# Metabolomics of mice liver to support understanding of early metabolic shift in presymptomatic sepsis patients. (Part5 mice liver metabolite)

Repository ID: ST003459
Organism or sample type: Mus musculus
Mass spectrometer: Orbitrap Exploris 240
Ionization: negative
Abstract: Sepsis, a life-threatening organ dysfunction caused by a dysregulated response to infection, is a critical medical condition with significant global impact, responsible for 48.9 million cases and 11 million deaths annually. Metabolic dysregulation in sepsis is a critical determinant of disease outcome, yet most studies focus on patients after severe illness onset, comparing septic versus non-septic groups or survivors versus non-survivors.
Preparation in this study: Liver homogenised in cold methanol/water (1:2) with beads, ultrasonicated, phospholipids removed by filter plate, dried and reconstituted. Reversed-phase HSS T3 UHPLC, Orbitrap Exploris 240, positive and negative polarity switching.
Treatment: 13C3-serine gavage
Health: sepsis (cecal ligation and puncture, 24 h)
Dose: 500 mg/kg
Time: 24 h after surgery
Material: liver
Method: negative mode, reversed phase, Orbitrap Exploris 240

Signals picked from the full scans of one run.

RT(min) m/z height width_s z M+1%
9.46 316.801 6.1e4 31 - -
9.46 324.835 5.0e4 110 - -
9.47 607.090 5.2e4 7 - -
9.48 573.332 2.9e5 4 1 28
9.49 102.933 5.4e4 3 - -
9.53 256.868 5.3e4 42 - -
9.54 617.358 1.6e5 4 1 39
9.57 661.385 1.1e5 3 - -
9.57 666.060 6.3e4 8 - -
9.58 98.939 3.0e5 3 - -
9.58 200.859 2.8e5 3 - -
9.58 99.926 2.2e5 3 - -
9.58 102.933 1.5e5 5 - -
9.58 132.923 1.3e5 4 - -
9.58 212.911 1.2e5 5 - -
9.58 83.931 6.5e4 12 - -
9.58 127.942 5.8e4 6 - -
9.60 515.823 5.8e4 30 - -
9.62 705.410 5.2e4 3 - -
9.62 327.906 5.1e4 31 - -
9.66 210.867 5.9e4 66 - -
9.66 212.921 5.4e4 35 - -
9.69 102.934 7.9e4 9 - -
9.71 223.901 1.0e5 20 - -
9.73 200.859 1.6e5 3 - -
9.76 223.901 1.0e5 3 - -
9.77 484.834 5.2e4 103 - -
9.79 738.767 5.5e4 39 - -
9.83 223.901 9.6e4 7 - -
9.84 219.951 1.1e5 22 - -
9.84 171.947 5.0e4 53 - -
9.85 384.861 8.1e4 9 - -
9.85 610.810 5.9e4 23 - -
9.91 223.901 1.1e5 8 - -
9.94 327.831 5.6e4 28 - -
9.96 102.934 7.1e4 5 - -
9.99 596.010 2.6e5 4 1 42
9.99 190.934 7.0e4 42 - -
9.99 619.017 5.9e4 3 - -
10.01 223.901 9.6e4 4 - -
